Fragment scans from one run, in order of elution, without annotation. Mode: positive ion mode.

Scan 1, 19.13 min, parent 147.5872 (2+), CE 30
58.0660,4  72.0815,100  73.0848,6  75.0924,6  77.0991,4  82.0531,20  84.0814,5  100.0219,4  104.0660,4  110.0715,6  112.1123,15  114.1190,8  118.0632,12  129.1386,13  131.1453,9  133.5898,9  147.5872,27  149.1749,4

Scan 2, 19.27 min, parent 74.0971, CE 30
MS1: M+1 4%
55.0551,1  72.0815,4  74.0971,100

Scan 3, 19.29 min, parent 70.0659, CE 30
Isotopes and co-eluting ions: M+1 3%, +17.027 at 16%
53.0031,1  53.0395,1  55.0425,1  68.0502,3  70.0659,100

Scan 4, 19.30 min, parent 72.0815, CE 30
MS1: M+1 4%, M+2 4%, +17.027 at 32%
53.0395,1  55.0551,21  56.0503,1  56.0585,1  57.0582,4  70.0659,4  72.0815,100

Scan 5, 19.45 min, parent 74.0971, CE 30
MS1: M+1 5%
55.0551,1  72.0815,4  74.0971,100

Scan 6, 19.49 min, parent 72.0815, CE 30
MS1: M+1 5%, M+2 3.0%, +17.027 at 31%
53.0395,1  55.0551,20  56.0503,1  56.0585,1  57.0582,4  70.0659,5  72.0815,100

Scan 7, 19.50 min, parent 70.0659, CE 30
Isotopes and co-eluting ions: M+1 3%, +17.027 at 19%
53.0031,1  53.0395,1  55.0426,1  68.0502,5  70.0658,100

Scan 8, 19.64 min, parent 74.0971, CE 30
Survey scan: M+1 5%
55.0551,1  72.0815,4  74.0971,100

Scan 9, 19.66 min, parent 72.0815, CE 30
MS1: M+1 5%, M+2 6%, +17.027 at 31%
53.0395,1  55.0551,22  56.0504,1  56.0585,1  57.0582,4  70.0659,5  72.0815,100

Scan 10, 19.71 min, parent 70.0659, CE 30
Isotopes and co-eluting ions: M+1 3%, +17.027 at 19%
53.0395,2  68.0502,3  70.0659,100

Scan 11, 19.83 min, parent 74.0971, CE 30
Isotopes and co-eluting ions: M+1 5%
55.0551,1  72.0815,4  74.0971,100

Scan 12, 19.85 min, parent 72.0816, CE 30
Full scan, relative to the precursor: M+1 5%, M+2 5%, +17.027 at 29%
53.0395,1  55.0551,21  56.0504,1  56.0584,1  57.0582,4  70.0658,5  72.0815,100

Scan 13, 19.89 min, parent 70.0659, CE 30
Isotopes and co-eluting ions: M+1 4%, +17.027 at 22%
53.0395,1  68.0502,5  70.0659,100

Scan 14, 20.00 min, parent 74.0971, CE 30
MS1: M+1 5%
55.0551,1  72.0815,4  74.0971,100

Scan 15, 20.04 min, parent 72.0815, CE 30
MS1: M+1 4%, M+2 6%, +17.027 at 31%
53.0395,1  55.0551,24  56.0504,1  56.0585,1  57.0582,5  70.0659,5  72.0815,100

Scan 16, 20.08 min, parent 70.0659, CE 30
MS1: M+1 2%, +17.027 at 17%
53.0031,1  53.0395,1  55.0425,1  68.0502,4  70.0659,100

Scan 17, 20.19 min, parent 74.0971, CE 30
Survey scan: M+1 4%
55.0551,1  72.0815,3  74.0971,100

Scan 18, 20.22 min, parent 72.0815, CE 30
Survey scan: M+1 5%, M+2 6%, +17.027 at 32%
53.0395,1  55.0551,22  56.0504,1  56.0584,1  57.0582,5  70.0659,4  72.0815,100

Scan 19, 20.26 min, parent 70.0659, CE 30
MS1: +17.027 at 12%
51.8966,1  53.0031,1  53.0394,1  55.0425,1  68.0502,3  70.0659,100

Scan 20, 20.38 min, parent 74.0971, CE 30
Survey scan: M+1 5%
55.0551,1  72.0815,4  74.0971,100

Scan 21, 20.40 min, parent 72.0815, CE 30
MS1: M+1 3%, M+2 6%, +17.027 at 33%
53.0395,1  55.0551,24  56.0503,1  56.0584,1  57.0582,6  70.0659,4  72.0815,100

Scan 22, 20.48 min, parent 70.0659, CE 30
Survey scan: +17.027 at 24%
52.0639,1  53.0031,1  68.0502,4  70.0659,100

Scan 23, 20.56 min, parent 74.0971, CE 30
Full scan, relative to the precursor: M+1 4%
55.0551,1  72.0815,3  74.0971,100

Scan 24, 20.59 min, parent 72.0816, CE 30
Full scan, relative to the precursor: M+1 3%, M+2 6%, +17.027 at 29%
53.0395,1  55.0551,25  56.0504,1  56.0585,1  57.0582,5  70.0659,4  72.0815,100

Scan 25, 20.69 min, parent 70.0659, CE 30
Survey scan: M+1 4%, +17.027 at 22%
53.0031,1  53.0394,1  68.0503,3  70.0658,100

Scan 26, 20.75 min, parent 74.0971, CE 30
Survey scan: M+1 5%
55.0551,1  72.0815,3  74.0971,100

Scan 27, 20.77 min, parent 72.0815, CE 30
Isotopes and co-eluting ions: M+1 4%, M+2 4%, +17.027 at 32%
53.0395,1  55.0551,24  56.0504,1  56.0584,1  57.0582,5  70.0659,5  72.0815,100

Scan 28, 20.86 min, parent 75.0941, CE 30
74.0971,100  75.1004,6

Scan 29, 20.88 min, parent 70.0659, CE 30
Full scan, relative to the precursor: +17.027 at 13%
53.0031,1  53.0395,3  55.0424,1  55.0551,1  68.0502,4  70.0659,100

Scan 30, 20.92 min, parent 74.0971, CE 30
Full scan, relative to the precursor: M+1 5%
55.0551,1  72.0815,2  74.0971,100

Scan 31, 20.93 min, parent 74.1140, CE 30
55.0551,28  72.0815,100

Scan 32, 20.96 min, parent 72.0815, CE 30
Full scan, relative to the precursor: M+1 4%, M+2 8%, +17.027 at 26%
53.0395,1  55.0551,28  56.0503,1  56.0584,1  57.0581,6  70.0658,5  72.0815,100

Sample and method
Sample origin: Mus musculus gut microbiota
Acquired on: Thermo Q Exactive Orbitrap
Study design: Fecal microbiota from mice were cultured anaerobically with 13C-labelled inulin or 13C-cellulose to trace fiber-derived metabolites. The design pairs each mouse sample across the two fibers, and the culture medium was analysed by stable isotope-resolved metabolomics.
Sample: method: HILIC positive mode; time: 24 h; dose: 4 g/L; material: culture medium of fecal microbiota; treatment: 13C-inulin
Project: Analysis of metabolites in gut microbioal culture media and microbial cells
